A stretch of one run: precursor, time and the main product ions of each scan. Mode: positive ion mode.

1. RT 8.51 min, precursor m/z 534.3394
134.054  84, 147.111  62, 201.159  68
203.101  67, 222.111  100, 367.142  65
398.375  89, 422.215  345, 475.304  91
534.339  999

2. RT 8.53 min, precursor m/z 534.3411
85.026  58, 210.116  50, 213.068  50
237.182  49, 378.318  57, 422.217  268
424.221  54, 478.267  110, 531.406  76
534.341  999

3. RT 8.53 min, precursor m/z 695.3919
85.075  192, 170.100  171, 255.134  144
264.160  165, 323.177  149, 337.206  169
575.359  220, 577.254  140, 693.393  158
695.391  999

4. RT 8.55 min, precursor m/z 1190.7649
529.324  47, 531.345  47, 534.341  999
535.343  336, 536.347  111, 537.350  63
601.524  52, 679.421  108, 681.420  95
695.384  49

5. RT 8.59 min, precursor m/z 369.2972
95.078  97, 98.064  89, 111.038  135
122.055  85, 172.115  89, 182.112  127
283.264  102, 324.328  146, 340.312  89
369.298  999

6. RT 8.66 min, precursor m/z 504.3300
107.087  286, 151.071  431, 179.066  450
197.081  844, 208.131  293, 253.143  269
392.207  275, 444.308  374, 502.315  293
504.331  999

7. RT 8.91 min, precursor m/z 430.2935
147.113  71, 149.055  151, 167.071  78
168.068  106, 185.083  122, 199.056  75
318.167  654, 319.171  94, 320.176  91
430.293  999

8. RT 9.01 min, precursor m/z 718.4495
184.073  999, 239.231  95, 577.520  132
578.533  98, 605.549  120, 606.556  75
658.424  107, 716.422  77, 716.435  169
718.446  281

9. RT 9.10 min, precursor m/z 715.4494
184.072  999, 277.099  378, 295.115  335
334.162  558, 352.171  534, 393.255  359
576.509  312, 656.424  441, 659.427  342
715.454  913

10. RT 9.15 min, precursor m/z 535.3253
139.075  182, 193.045  226, 211.061  140
213.076  413, 214.077  204, 269.139  127
425.217  111, 477.318  117, 479.266  130
535.324  999

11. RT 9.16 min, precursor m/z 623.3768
228.143  173, 239.089  257, 269.253  132
279.152  202, 302.146  143, 320.150  260
421.253  224, 449.222  139, 621.364  140
623.378  999

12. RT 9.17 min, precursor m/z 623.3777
237.077  354, 239.092  645, 254.103  366
262.140  277, 280.158  313, 302.148  354
320.151  532, 477.328  248, 621.362  453
623.377  999

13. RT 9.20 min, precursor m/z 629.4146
216.998  151, 241.105  176, 305.152  196
308.150  371, 333.143  165, 361.184  151
417.270  303, 517.286  349, 518.294  186
629.415  999

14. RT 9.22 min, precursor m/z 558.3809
195.062  382, 213.076  332, 235.093  240
237.073  242, 239.091  667, 240.105  230
334.123  326, 448.335  171, 449.276  201
558.378  999

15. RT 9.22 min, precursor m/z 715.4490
184.073  606, 185.072  240, 233.116  242
334.159  234, 349.175  271, 461.301  271
577.520  362, 655.432  639, 656.433  302
715.452  999

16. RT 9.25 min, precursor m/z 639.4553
219.172  173, 229.142  233, 241.108  239
257.138  183, 274.150  204, 292.153  210
302.138  327, 320.148  999, 576.389  343
580.415  169

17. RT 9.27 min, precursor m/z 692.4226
184.073  47, 233.222  50, 238.138  49
280.125  67, 335.299  43, 349.176  50
448.191  50, 586.176  52, 689.420  56
692.423  999

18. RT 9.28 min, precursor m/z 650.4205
101.069  307, 264.267  261, 334.164  316
456.298  394, 478.276  488, 568.422  797
569.423  318, 590.406  999, 591.412  307
650.426  756

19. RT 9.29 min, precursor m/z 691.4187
220.177  65, 279.123  62, 441.367  42
445.188  62, 446.190  96, 447.191  62
469.295  47, 633.445  43, 689.418  92
691.419  999

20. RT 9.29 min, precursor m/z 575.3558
205.086  272, 233.081  136, 251.091  307
351.104  99, 403.212  216, 463.227  320
464.239  123, 515.338  153, 516.342  94
575.358  999

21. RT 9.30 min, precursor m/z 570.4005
177.089  121, 205.086  297, 207.102  159
233.079  170, 238.105  104, 251.091  999
252.094  152, 269.102  123, 308.145  109
461.300  101

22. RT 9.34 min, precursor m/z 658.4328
133.083  306, 235.093  304, 265.073  323
277.110  552, 295.117  999, 308.089  284
336.180  264, 426.255  308, 656.421  500
658.429  757

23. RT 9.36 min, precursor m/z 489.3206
107.046  98, 137.061  107, 199.096  151
255.818  111, 265.070  347, 308.329  105
377.197  881, 378.195  108, 486.389  118
489.322  999

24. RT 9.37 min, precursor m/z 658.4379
130.095  332, 231.101  495, 235.095  554
259.092  352, 277.110  674, 295.119  999
546.309  332, 549.274  368, 656.422  700
658.433  594

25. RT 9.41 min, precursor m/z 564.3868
258.134  266, 370.258  642, 371.265  243
392.242  462, 452.256  182, 453.262  210
482.383  378, 504.363  941, 505.370  240
564.387  999

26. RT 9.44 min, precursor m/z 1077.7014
167.075  106, 207.138  55, 547.375  156
549.336  876, 550.339  504, 551.355  999
552.359  289, 743.557  59, 805.518  62
808.568  55

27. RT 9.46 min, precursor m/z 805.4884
163.115  54, 184.072  999, 415.175  163
416.177  97, 471.237  213, 472.239  77
527.300  114, 528.303  86, 581.243  44
805.489  53

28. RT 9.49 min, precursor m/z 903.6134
124.083  35, 242.285  22, 459.327  22
463.304  999, 464.306  235, 465.316  172
466.318  28

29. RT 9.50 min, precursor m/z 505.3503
107.085  70, 178.857  78, 224.105  78
231.190  73, 281.106  89, 385.212  65
393.225  138, 394.235  69, 503.335  165
505.350  999

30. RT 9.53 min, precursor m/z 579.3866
210.115  233, 238.107  999, 239.110  388
254.145  160, 320.153  207, 465.251  222
467.263  343, 468.265  181, 577.370  906
579.385  708

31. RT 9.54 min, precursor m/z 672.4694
189.093  202, 205.082  184, 207.099  216
246.150  268, 261.076  211, 279.086  999
297.099  698, 298.101  278, 353.164  298
670.430  806

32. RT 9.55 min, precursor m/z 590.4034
87.043  71, 181.046  97, 222.107  85
227.121  71, 344.203  77, 367.141  77
478.275  450, 479.276  187, 531.374  70
590.400  999

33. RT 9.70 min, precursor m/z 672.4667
207.100  258, 233.080  148, 235.094  205
261.076  192, 279.086  999, 280.091  241
290.132  250, 297.094  552, 353.157  178
477.316  206

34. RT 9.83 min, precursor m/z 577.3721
165.090  597, 193.085  610, 194.092  243
211.096  689, 228.140  287, 310.165  247
517.351  402, 574.403  416, 575.412  271
577.372  999

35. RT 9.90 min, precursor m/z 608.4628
235.133  226, 258.147  555, 276.159  898
304.153  327, 322.167  391, 336.182  681
337.185  299, 434.289  366, 494.309  270
606.437  999

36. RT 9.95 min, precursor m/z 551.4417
197.128  401, 225.122  662, 243.135  371
248.127  961, 249.133  438, 266.143  411
309.253  390, 337.250  369, 355.258  999
551.439  483

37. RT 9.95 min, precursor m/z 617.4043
178.097  53, 301.229  52, 355.929  50
391.274  70, 393.151  142, 504.774  55
505.278  438, 506.278  236, 561.382  68
617.403  999

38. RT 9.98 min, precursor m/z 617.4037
115.039  45, 124.086  46, 281.173  55
332.151  45, 393.152  105, 473.300  46
505.279  266, 506.283  110, 615.481  104
617.406  999

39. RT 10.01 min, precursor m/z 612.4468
89.056  233, 207.100  370, 217.086  326
233.079  326, 237.081  157, 251.093  377
261.075  334, 279.088  999, 280.087  292
297.097  398

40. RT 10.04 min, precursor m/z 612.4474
189.093  185, 207.099  282, 233.082  371
235.095  147, 251.091  246, 261.077  277
279.087  999, 280.088  147, 297.095  182
353.160  250

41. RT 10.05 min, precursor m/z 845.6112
184.071  999, 279.087  206, 297.095  300
364.172  364, 413.204  161, 661.613  196
785.579  168, 843.544  398, 843.626  169
845.612  553

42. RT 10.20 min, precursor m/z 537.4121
109.057  66, 130.118  79, 255.045  67
255.157  160, 256.256  68, 282.278  80
299.121  66, 324.809  75, 483.167  67
537.412  999

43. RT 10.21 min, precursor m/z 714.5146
251.093  458, 261.077  508, 263.094  413
269.103  432, 279.088  407, 289.067  347
307.079  999, 308.080  430, 325.093  503
335.155  306

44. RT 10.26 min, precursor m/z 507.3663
97.096  70, 101.067  70, 167.068  67
184.888  94, 233.034  92, 240.167  73
267.281  87, 343.226  73, 395.242  297
507.366  999

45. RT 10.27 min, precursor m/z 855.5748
101.067  588, 184.073  274, 378.192  228
387.216  259, 415.226  447, 420.202  223
433.234  327, 670.613  223, 691.439  303
855.571  999

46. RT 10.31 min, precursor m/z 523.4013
161.056  540, 179.068  447, 189.054  461
191.106  382, 207.064  433, 225.075  869
232.135  494, 250.144  999, 279.147  438
521.388  554

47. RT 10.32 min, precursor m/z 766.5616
101.070  392, 184.073  499, 317.220  341
334.166  434, 345.217  341, 350.159  311
352.174  396, 389.210  999, 394.188  373
421.259  294

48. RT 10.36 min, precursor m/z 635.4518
117.090  74, 307.219  67, 411.208  66
503.293  75, 521.310  179, 523.325  169
524.326  195, 632.454  70, 633.437  545
635.449  999

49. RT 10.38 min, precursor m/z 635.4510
409.185  135, 476.305  93, 503.287  102
505.317  126, 521.309  286, 522.309  195
523.328  339, 633.438  731, 633.500  92
635.453  999

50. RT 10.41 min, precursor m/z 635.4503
351.220  85, 409.186  94, 505.309  96
521.306  274, 522.310  99, 523.327  152
632.446  96, 632.630  106, 633.435  999
635.450  990

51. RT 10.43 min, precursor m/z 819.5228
142.092  124, 184.072  878, 185.075  199
323.111  274, 647.375  164, 759.488  168
815.534  141, 816.559  159, 817.565  199
819.521  999

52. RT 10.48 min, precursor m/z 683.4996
101.067  125, 288.124  82, 306.135  195
345.176  122, 354.214  76, 519.367  999
520.370  383, 520.452  90, 616.447  79
683.494  301

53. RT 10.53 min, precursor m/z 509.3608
86.056  121, 104.008  127, 109.065  118
135.018  133, 181.048  118, 242.285  141
244.938  133, 311.169  114, 397.234  247
509.359  999

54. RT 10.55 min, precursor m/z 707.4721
265.109  218, 276.130  214, 279.085  257
333.142  272, 445.274  218, 669.435  267
670.431  203, 704.502  196, 705.456  611
707.468  999

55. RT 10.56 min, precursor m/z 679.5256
279.133  218, 320.147  339, 391.259  999
392.262  531, 409.266  273, 465.333  558
521.398  275, 595.468  179, 677.414  166
679.529  280

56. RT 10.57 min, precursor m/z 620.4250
179.067  435, 239.103  242, 345.170  231
459.298  231, 504.319  277, 507.291  947
508.293  354, 617.450  298, 618.477  273
620.422  999

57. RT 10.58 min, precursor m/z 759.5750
181.045  27, 184.072  417, 185.074  38
253.070  137, 254.072  42, 279.085  28
647.451  169, 648.457  35, 688.626  28
759.575  999

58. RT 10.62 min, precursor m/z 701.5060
124.095  50, 184.078  52, 253.074  77
256.134  47, 320.150  88, 339.291  53
589.380  101, 605.551  79, 699.443  50
701.507  999

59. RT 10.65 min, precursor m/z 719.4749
184.073  100, 265.070  89, 279.127  92
290.138  72, 607.342  81, 636.476  64
658.464  198, 659.477  84, 716.508  94
719.472  999

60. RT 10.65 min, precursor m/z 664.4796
264.267  999, 278.143  174, 282.277  213
492.325  203, 552.346  327, 554.358  177
630.618  175, 661.475  218, 662.472  182
664.481  823

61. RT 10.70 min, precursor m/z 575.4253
95.082  102, 205.120  128, 243.288  100
247.111  167, 295.182  179, 399.921  134
514.664  112, 572.577  104, 573.453  134
575.427  999

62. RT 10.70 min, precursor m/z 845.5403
124.084  130, 184.074  380, 205.122  130
234.079  132, 348.140  153, 774.539  127
785.582  127, 842.583  276, 843.578  315
845.541  999

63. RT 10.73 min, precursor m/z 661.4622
268.086  315, 324.142  304, 440.223  430
446.313  327, 550.372  404, 551.379  304
552.347  999, 553.352  451, 659.447  460
661.466  345

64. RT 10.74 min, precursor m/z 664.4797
252.267  175, 262.147  171, 264.271  414
278.139  180, 492.333  171, 550.368  216
552.355  494, 553.362  340, 662.496  952
664.479  999

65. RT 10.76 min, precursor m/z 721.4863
184.072  290, 221.077  105, 239.089  107
267.088  164, 334.130  97, 605.551  157
607.345  106, 609.352  117, 719.469  815
721.484  999

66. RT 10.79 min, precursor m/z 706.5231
177.088  157, 226.268  145, 283.264  174
306.144  143, 308.152  141, 323.359  155
550.407  164, 563.563  159, 704.514  188
706.522  999

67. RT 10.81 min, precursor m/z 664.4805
235.102  118, 264.267  379, 324.143  122
436.277  98, 484.996  105, 550.369  231
552.354  123, 661.481  99, 662.498  999
664.481  565

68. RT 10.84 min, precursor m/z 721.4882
108.081  171, 184.070  205, 249.080  201
267.087  323, 421.260  154, 605.550  160
717.509  203, 718.498  213, 719.480  999
721.490  866

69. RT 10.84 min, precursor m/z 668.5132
207.104  227, 235.096  560, 236.107  222
261.075  201, 264.269  590, 279.086  999
280.091  196, 281.103  196, 297.097  335
665.481  298

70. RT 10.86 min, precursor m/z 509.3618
145.090  78, 197.112  70, 235.127  73
277.010  84, 285.111  251, 397.234  268
398.235  142, 469.322  91, 469.357  91
509.360  999

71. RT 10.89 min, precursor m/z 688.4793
133.085  226, 219.926  161, 297.109  320
577.349  165, 633.429  263, 685.518  161
685.561  190, 686.451  303, 686.550  173
688.475  999

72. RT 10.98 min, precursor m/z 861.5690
153.104  196, 154.095  194, 306.109  208
650.567  188, 699.453  271, 733.504  235
858.609  238, 859.532  224, 859.584  221
861.563  999

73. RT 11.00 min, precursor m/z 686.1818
223.063  999, 224.064  434, 225.042  310
281.052  358, 295.114  290, 299.063  514
300.061  315, 355.070  821, 356.069  295
357.069  717

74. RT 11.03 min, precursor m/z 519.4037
115.109  91, 123.122  70, 137.131  72
163.058  64, 174.996  66, 185.129  80
237.148  100, 254.059  88, 329.155  66
519.405  999

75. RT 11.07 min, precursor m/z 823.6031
330.171  299, 334.166  999, 350.160  304
352.175  866, 374.162  735, 375.169  438
389.203  498, 393.172  293, 448.232  442
449.231  345

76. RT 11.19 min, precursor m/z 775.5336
184.073  186, 383.233  58, 649.465  50
650.487  51, 663.407  95, 664.418  78
665.424  58, 713.491  50, 773.572  54
775.533  999

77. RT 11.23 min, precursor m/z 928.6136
111.090  75, 130.103  68, 206.132  78
207.141  69, 219.129  75, 390.194  325
633.450  70, 847.640  70, 868.592  123
928.613  999

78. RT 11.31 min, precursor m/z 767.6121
225.074  329, 261.078  208, 289.070  271
307.081  999, 308.146  450, 325.094  560
326.157  212, 381.150  248, 763.592  218
767.611  235

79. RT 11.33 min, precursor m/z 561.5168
89.074  202, 90.991  170, 206.936  152
337.226  155, 338.226  204, 449.368  466
531.191  141, 558.586  258, 559.618  730
561.518  999

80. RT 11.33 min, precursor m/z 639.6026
151.102  173, 179.103  225, 197.115  214
207.104  239, 209.116  166, 211.098  826
225.118  999, 226.120  222, 235.099  153
253.117  144

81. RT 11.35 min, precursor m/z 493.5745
133.149  124, 184.107  135, 203.260  122
262.759  147, 269.240  478, 310.232  114
381.404  811, 383.402  118, 453.453  110
493.575  999

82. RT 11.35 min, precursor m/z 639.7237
151.130  138, 179.134  109, 193.121  107
197.154  137, 198.159  81, 207.144  149
211.141  171, 225.161  999, 253.164  111
264.221  78

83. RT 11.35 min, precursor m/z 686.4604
221.167  333, 239.184  346, 285.119  344
299.177  335, 355.204  845, 359.166  999
360.167  414, 361.162  397, 429.251  760
430.251  308

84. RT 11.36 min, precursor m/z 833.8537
277.210  276, 295.232  451, 318.290  293
346.296  906, 364.315  999, 476.479  219
661.715  304, 830.896  529, 831.903  660
833.854  825

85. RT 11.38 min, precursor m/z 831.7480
184.106  332, 277.158  237, 295.174  547
364.246  283, 661.596  458, 662.599  376
663.595  171, 828.722  187, 829.749  605
831.750  999

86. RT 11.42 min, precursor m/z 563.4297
281.295  111, 282.279  410, 327.342  137
340.180  108, 451.298  330, 452.315  207
495.073  111, 560.524  123, 561.407  134
563.427  999

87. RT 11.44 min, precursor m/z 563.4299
281.296  110, 282.280  227, 283.286  184
299.302  170, 310.309  234, 451.308  165
452.303  112, 561.411  207, 561.524  140
563.428  999

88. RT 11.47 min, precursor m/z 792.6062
156.118  158, 177.114  174, 184.071  999
339.198  163, 370.303  174, 658.496  292
661.467  265, 788.556  248, 789.541  172
790.562  216

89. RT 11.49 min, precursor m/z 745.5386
233.079  202, 251.091  999, 252.095  280
269.100  302, 666.532  238, 688.509  577
689.509  251, 742.528  263, 743.524  304
745.536  488

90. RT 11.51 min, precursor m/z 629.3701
97.099  87, 164.021  84, 239.094  155
309.299  119, 338.955  89, 430.459  81
543.299  86, 553.330  212, 627.541  83
629.373  999

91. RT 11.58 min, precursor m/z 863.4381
119.083  475, 427.251  193, 428.251  220
429.252  193, 450.293  151, 477.315  170
574.318  115, 860.614  163, 861.572  482
863.437  999

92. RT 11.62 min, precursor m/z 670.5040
177.087  41, 205.146  55, 264.270  51
334.124  32, 428.241  50, 446.251  64
447.253  65, 558.379  299, 559.380  94
670.503  999

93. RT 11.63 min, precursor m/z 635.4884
191.123  81, 252.269  136, 264.269  145
282.280  164, 600.604  85, 632.625  77
633.365  77, 633.457  77, 633.495  112
635.486  999

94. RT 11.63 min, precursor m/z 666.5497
121.064  120, 147.116  105, 204.138  519
205.138  159, 248.129  183, 276.123  999
277.127  175, 294.134  151, 295.140  188
558.377  161

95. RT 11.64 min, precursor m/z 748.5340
184.073  258, 256.130  134, 274.142  92
302.137  94, 320.149  999, 321.153  163
338.159  93, 745.516  102, 745.566  75
748.524  115

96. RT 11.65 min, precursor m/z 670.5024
177.087  87, 230.118  34, 239.094  54
276.121  35, 338.237  40, 446.259  37
447.257  38, 558.379  179, 559.384  58
670.502  999

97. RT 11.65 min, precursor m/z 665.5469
204.138  829, 205.142  208, 248.132  194
249.119  210, 250.141  188, 264.266  219
276.124  999, 276.159  265, 277.125  184
294.136  278

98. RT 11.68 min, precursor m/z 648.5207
105.064  208, 121.064  392, 139.072  144
147.114  146, 202.123  185, 204.137  999
205.139  166, 248.128  274, 276.123  566
277.122  159

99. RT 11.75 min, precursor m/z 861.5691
119.082  154, 249.108  142, 311.113  405
351.105  298, 420.243  135, 496.296  215
681.591  166, 774.493  135, 858.605  220
861.566  999

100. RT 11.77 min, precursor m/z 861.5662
69.937  149, 272.154  176, 311.120  313
350.180  133, 351.106  145, 396.129  149
448.215  145, 492.301  123, 859.597  254
861.565  999

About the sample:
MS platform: maXis
Run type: blank
Data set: 3D WinCF Tubes
Keywords: cystic fibrosis
